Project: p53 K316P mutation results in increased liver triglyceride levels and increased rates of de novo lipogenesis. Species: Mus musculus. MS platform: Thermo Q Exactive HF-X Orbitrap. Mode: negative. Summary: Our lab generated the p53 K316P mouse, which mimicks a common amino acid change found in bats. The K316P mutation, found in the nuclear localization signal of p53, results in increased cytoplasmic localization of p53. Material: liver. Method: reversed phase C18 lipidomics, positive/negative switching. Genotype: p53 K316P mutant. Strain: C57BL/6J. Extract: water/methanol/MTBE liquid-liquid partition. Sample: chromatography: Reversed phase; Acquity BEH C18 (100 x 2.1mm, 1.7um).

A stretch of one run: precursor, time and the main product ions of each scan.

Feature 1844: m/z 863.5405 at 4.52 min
 mass/charge    Rel. Int.
     233.146           61
     213.015          100
      74.033           58
      74.007           53
      60.989           83
      60.986          100

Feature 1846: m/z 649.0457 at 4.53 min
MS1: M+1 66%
 mass/charge    Rel. Int.
     649.044          100
     397.419           14
     294.956           15
     155.123           14
      72.028           15
      70.025           17
      60.984           33
      60.919           16

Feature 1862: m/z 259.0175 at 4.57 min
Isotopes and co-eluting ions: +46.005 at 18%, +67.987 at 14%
 mass/charge    Rel. Int.
     259.018          100
     257.004            2
     239.014            7
     231.025            1
     218.987            1
     213.014           27
     211.016            2
     192.989            2
     190.992            2
     163.017            2
     143.011           11
      60.986            1

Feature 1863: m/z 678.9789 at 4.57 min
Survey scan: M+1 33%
 mass/charge    Rel. Int.
     411.802           24
     302.199           22
     284.349           23
     217.255           94
     166.992          100
     155.969           23

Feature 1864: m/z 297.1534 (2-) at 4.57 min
 mass/charge    Rel. Int.
     302.191            2
     297.153          100
     276.991            5
     256.984            5
     248.997            1
     228.989            3
     222.265            1
     214.798           11
     184.020            2
     183.012           11
     164.371            1
     124.805            1
      78.979            1
      78.947            1
      60.991            3

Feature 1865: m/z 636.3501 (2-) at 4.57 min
 mass/charge    Rel. Int.
     644.231           29
     641.467           29
     464.390           30
     364.750           34
     312.888           28
     296.023           28
     285.390           36
     216.921          100
     177.262           29
     112.985           67
      60.717           50
      59.701           25
      57.290           29
      53.440           28

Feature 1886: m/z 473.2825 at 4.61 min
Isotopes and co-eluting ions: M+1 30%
 mass/charge    Rel. Int.
     473.283          100
     452.989            4
     258.084            3
     205.159            5
     164.809            3
     160.145            3
      77.999            3

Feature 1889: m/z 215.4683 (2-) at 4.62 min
 mass/charge    Rel. Int.
     230.212           14
     197.119           16
     195.989           18
     195.006           31
     194.987          100
     166.992           67
     157.862           16
     154.994           18
     138.538           13
     128.995           33
     125.873           53
     116.995           15
      96.959           33
      60.904           20
      58.838           14
      52.960           12
      52.793           13
      50.762           13

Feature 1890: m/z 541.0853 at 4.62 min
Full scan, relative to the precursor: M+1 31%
 mass/charge    Rel. Int.
     497.095          100
     221.167           11
     215.110           51
     215.083           40
     213.014           93
     195.023           13
     154.071           11
     133.145           11
      60.903           13
      60.900           20
      55.026           10

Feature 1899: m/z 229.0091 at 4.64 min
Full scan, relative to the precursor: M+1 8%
 mass/charge    Rel. Int.
     229.009          100

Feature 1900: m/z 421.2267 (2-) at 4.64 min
 mass/charge    Rel. Int.
     421.227           15
     217.567            6
     217.542            8
      80.964          100

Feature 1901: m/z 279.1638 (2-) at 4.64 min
 mass/charge    Rel. Int.
     279.163          100
     259.020            2
     238.993            4
     217.342            5
      96.959           48

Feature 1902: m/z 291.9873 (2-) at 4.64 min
 mass/charge    Rel. Int.
     291.987          100
     228.025           98
     217.338            8

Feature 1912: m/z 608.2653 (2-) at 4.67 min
 mass/charge    Rel. Int.
     620.805           10
     564.275           26
     420.812            9
     283.264           15
     224.069           37
     215.803           19
     215.778           35
     210.053           35
     140.410            8
     129.657            8
     117.055            9
      93.822            9
      78.958          100
      60.805           15
      53.361            8
      52.497            8

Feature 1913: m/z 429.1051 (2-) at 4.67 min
 mass/charge    Rel. Int.
     438.656           11
     429.105          100
     326.502           12
     247.786           12
     217.167           41
     147.840           10
     126.880           77
     125.872           51
     105.652           11
      86.445           10
      72.894           10
      60.703           16

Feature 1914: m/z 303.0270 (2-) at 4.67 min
 mass/charge    Rel. Int.
     282.976           25
     262.993           26
     259.244           65
     257.022          100
     234.999           12
     217.173           29
     216.989           32
     124.698           10
     112.582           12
      80.964           12
      79.956           70
      60.702           14
      59.013           65

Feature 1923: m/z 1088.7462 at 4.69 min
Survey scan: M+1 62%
 mass/charge    Rel. Int.
    1088.760           40
     527.810           26
     256.203           40
     216.076           38
     216.051          100
     199.782           25
     197.129           79
     155.082           57
     151.949           28
     143.119           34

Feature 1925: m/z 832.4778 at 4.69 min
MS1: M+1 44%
 mass/charge    Rel. Int.
     705.834           91
     362.172           73
     296.246           49
     129.121           50
      60.991          100

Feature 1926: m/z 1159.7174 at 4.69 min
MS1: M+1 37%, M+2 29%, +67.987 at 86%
 mass/charge    Rel. Int.
     705.852           63
     560.118           65
     302.187          100
     175.151           57
     112.985           82

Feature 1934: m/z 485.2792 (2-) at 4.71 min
 mass/charge    Rel. Int.
     485.278          100
     355.131            6
     279.279            6
     218.866            8
     218.843           13
     186.419            5
     142.560            6
      96.959           48
      85.745            5
      81.406            5
      66.926            6
      66.166            7

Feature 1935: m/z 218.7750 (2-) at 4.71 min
 mass/charge    Rel. Int.
     199.000          100
     198.980           87
     190.992           31
     182.037           17
     179.009           21
     178.992           74
     170.987           46
     155.026           17
     154.991           26
     132.990           21
     130.504           18
     123.582           16
      89.107           20
      83.704           18
      56.819           19

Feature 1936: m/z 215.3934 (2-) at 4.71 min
 mass/charge    Rel. Int.
     199.856           13
     197.119           16
     195.007           33
     194.987          100
     190.474           14
     186.997           16
     172.958           16
     166.991           62
     153.128           14
     130.539           15
     128.995           26
     125.872           31
      96.959           30
      92.390           13
      60.825           16
      60.822           18
      51.649           14
      50.624           14

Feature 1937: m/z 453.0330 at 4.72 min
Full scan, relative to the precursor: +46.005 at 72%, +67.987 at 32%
 mass/charge    Rel. Int.
     453.035          100
     302.957            7
     302.244           13
     281.248           20
     213.014           52
     204.836            7
     143.011           27
      92.995            9
      60.994           17
      56.014            7

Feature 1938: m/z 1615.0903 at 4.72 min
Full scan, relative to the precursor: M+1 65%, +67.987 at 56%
 mass/charge    Rel. Int.
    1173.826           16
     712.304           28
     508.341           67
     491.318           14
     365.372           13
     339.308           18
     326.382           15
     310.749           16
     283.265          100
     224.069           17

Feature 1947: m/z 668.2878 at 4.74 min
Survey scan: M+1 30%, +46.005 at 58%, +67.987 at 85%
 mass/charge    Rel. Int.
     564.279           56
     515.573           52
     250.934           49
     210.053           44
      94.893           39
      84.098           39
      78.958          100

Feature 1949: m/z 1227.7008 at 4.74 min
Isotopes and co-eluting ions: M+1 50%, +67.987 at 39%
 mass/charge    Rel. Int.
     868.977           52
     234.110           70
     192.015           48
     112.985          100

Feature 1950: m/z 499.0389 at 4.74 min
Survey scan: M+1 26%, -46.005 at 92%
 mass/charge    Rel. Int.
     453.032          100
     255.235           21
     163.000           15

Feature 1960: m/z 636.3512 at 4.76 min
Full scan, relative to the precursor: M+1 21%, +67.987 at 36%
 mass/charge    Rel. Int.
     493.519           39
     342.133           29
     302.238           60
     203.893           30
     112.985          100
     111.941           35
      84.037           29
      82.874           27
      80.075           26
      60.991           30
      60.987           64

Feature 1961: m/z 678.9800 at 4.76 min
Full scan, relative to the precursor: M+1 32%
 mass/charge    Rel. Int.
     548.681           23
     302.232           28
     276.345           22
     215.833           46
     215.808           88
     166.992          100
     130.840           19
     123.922           20
      62.993           19

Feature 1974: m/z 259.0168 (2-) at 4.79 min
 mass/charge    Rel. Int.
     259.017          100
     257.004            2
     239.011            6
     238.989            2
     231.025            2
     218.986            3
     217.907            2
     213.014           28
     211.016            4
     192.990            4
     190.992            2
     174.999            1
     171.006            1
     163.017            2
     154.992            1
     143.010           10
     102.948            1
      60.666            1

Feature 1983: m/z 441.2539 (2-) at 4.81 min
 mass/charge    Rel. Int.
     452.813            4
     441.254          100
     420.989            6
     215.464           23
     181.589            4
     122.975            5
     121.072            3
     109.969            4
      96.959           40
      60.843            5
      60.840            5

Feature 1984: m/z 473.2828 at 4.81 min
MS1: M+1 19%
 mass/charge    Rel. Int.
     473.283          100
     302.197            8
     215.108           29
     205.160            4
     146.937            4
      65.945            3
      60.903            7

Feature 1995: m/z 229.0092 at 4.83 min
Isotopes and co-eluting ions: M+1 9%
 mass/charge    Rel. Int.
     229.009          100

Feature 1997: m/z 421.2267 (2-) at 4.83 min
 mass/charge    Rel. Int.
     431.436            6
     421.226           14
     302.185            9
     301.205            5
     300.144            6
     280.579            5
     241.310            5
     215.834            8
     196.652            5
     174.262            5
      95.945            4
      94.766            5
      93.664            4
      80.964          100
      60.989            6
      60.986            6

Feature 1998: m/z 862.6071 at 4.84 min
 mass/charge    Rel. Int.
     703.593           59
     213.014          100
     199.814           37
      74.914           32
      60.984           76

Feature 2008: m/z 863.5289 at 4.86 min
 mass/charge    Rel. Int.
     648.722           28
     362.437           23
     251.294           20
     217.174          100
     213.015           55
     107.101           19
      80.044           19

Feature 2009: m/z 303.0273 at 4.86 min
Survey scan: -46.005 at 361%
 mass/charge    Rel. Int.
     282.981           41
     262.995           31
     257.021          100
     242.986           14
     229.027           10
     217.163           45
     216.989           45
     165.051           12
      79.956           25

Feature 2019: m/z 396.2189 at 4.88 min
 mass/charge    Rel. Int.
     396.219          100
     366.220            4
     351.200            3
     303.711            1
     302.235            2
     301.130            1
     235.973            1
     141.044            1
      60.989            3

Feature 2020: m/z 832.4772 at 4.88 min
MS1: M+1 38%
 mass/charge    Rel. Int.
     773.947           66
     592.290           53
     459.298           62
     362.172          100
     348.027           47
     302.234           52
     234.250           57
      80.989           44

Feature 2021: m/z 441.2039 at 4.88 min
 mass/charge    Rel. Int.
     441.203          100
     421.018            5
     294.151           10
     162.840            7
     160.841            7
      96.959           31

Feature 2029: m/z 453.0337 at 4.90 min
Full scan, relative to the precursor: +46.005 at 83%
 mass/charge    Rel. Int.
     453.036          100
     302.191           12
     281.249           55
     215.080           56
     213.014           45
     143.011           22
      99.047            7
      96.959            8
      60.911            7
      60.909            8

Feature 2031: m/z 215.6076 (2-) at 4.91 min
 mass/charge    Rel. Int.
     234.810           15
     218.927           36
     195.005           30
     194.988          100
     192.981           16
     186.897           19
     168.049           17
     166.992           61
     157.862           21
     134.734           15
     128.995           37
     125.872           69
     122.894           25
     103.836           16
      96.959           26
      92.090           15
      82.043           15
      70.144           15
      61.520           15
      60.632           15

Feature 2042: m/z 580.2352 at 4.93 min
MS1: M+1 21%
 mass/charge    Rel. Int.
     536.242           17
     367.032           26
     358.387           14
     285.978           36
     283.263           20
     196.037           23
     141.910           15
      88.977           13
      78.958          100

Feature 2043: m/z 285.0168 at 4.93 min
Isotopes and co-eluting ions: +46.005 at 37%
 mass/charge    Rel. Int.
     264.988           33
     257.022          100
     244.984           22
     216.989           14
     137.007            7

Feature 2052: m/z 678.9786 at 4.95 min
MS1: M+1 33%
 mass/charge    Rel. Int.
     536.139           22
     379.699           22
     328.675           23
     313.202           25
     247.747           21
     234.209           23
     166.992          100
     164.073           21
      63.919           21

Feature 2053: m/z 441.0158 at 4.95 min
 mass/charge    Rel. Int.
     441.017          100
     420.995            5
     384.134            7
     354.738            6
     294.151           10
     254.155            8
     218.866           13
     160.841            7
      96.959           23
      66.952            4

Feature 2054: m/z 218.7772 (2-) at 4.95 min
 mass/charge    Rel. Int.
     234.136           19
     217.257           73
     199.000           83
     198.981          100
     197.562           18
     190.992           31
     178.993           56
     170.988           41
     154.992           40
     132.990           18
      64.994           16
      60.698           26
      60.695           20
      60.650           16

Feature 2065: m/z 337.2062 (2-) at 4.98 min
 mass/charge    Rel. Int.
     337.206          100
     316.980            8
     296.996            3
     276.990            2
     266.986            3
     256.984            1
     226.725            1
     215.809            6
     203.868            2
     146.938            3
     122.974            1
     102.948            2
      96.959           32
      85.969            1
      79.956            2
      79.229            1
      60.984            1
      60.801            2
      60.798            2
      54.161            2
      52.888            1

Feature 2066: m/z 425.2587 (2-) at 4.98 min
 mass/charge    Rel. Int.
     425.259          100
     391.180            9
     364.982           13
     314.985            9
     215.802           49
     182.860            8
     170.099           10
     139.857           10
     100.838            8
      96.959           36
      60.798           16

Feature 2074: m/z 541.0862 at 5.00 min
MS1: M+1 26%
 mass/charge    Rel. Int.
     497.095          100
     353.656           10
     227.270           11
     223.760           10
     221.999            9
     216.219           57
     213.014           74
     195.023           14
     158.984            9
     101.122            7
      91.098            8
      75.080            9

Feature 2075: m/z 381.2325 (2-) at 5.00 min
 mass/charge    Rel. Int.
     381.232          100
     360.994            7
     340.984           14
     218.948            9
     125.332            5
     102.584            6
      96.965            5
      96.959           30
      91.302            5
      89.483            4
      77.284            5
      75.791            4
      68.607            4
      64.687            5
      63.843            5
      63.507            6
      55.650            5

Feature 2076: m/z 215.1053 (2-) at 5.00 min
 mass/charge    Rel. Int.
     218.959           31
     197.118           16
     195.006           23
     194.987          100
     186.897           17
     166.991           46
     157.862           12
     128.995           35
     125.872           19
     122.893           28
     116.994           17
     103.114           10
      96.958           15
      67.688           11
      60.635           15

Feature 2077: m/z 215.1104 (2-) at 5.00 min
 mass/charge    Rel. Int.
     195.006           18
     194.988          100
     186.998           18
     186.896           42
     175.001           13
     174.705           11
     168.885           15
     167.154           14
     166.992           74
     157.862           14
     151.213           12
     144.991           13
     137.029           12
     128.995           22
     125.872           27
     122.893           25
     116.995           17
      96.959           23
      67.862           11
      60.841           29

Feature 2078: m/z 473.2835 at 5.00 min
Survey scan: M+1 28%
 mass/charge    Rel. Int.
     473.283          100
     304.987            6
     223.051            5
     146.939            6
      63.948            6

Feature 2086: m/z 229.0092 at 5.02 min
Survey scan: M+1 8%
 mass/charge    Rel. Int.
     229.009          100

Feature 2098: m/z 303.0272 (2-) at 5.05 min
 mass/charge    Rel. Int.
     283.004           21
     282.978           35
     262.992           26
     257.021          100
     254.985           21
     217.157           15
     216.989           40
     160.163           13
     154.812           12
     127.868           13
     101.051           11
      93.109           13
      90.707           12
      88.195           14
      83.517           13
      79.956           17
      75.304           11
      60.987           25
      50.504           13

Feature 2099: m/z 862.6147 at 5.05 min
 mass/charge    Rel. Int.
     859.692           48
     329.347           44
     213.014          100
      82.982           39

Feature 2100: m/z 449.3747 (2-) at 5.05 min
 mass/charge    Rel. Int.
     474.426           15
     436.529           18
     388.989           17
     280.192           17
     222.741           19
     215.624          100
     185.129           53
     167.119           65
     139.987           15
     114.634           20
      87.041           16
      86.195           15
      75.519           16
      73.974           14
      65.897           14
      60.820           27
      59.698           16
      56.652           14

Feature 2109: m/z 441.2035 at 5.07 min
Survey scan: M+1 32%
 mass/charge    Rel. Int.
     441.200          100
     384.131            4
     348.192            3
     294.148            7
     254.154            8
     216.085            8
     216.060            6
      96.958            9

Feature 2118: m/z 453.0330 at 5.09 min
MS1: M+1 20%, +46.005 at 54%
 mass/charge    Rel. Int.
     453.034          100
     213.015           55
     143.011           26
      58.020            8
      52.071            8

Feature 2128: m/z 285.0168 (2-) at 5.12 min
 mass/charge    Rel. Int.
     264.991           24
     257.022          100
     244.984           19
     216.988           16
     178.992            7
     144.026            6
     116.710            6
     109.402            6
     108.855            5
     108.517            6
      66.415            6
      60.991           13

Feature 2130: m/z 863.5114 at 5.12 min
 mass/charge    Rel. Int.
     445.356           39
     435.028           35
     302.239           69
     213.014          100
     205.134           34
     187.099           44
      60.984           67

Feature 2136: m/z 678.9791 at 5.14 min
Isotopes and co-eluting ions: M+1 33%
 mass/charge    Rel. Int.
     678.988           24
     166.991          100
     128.858           21
      64.021           24
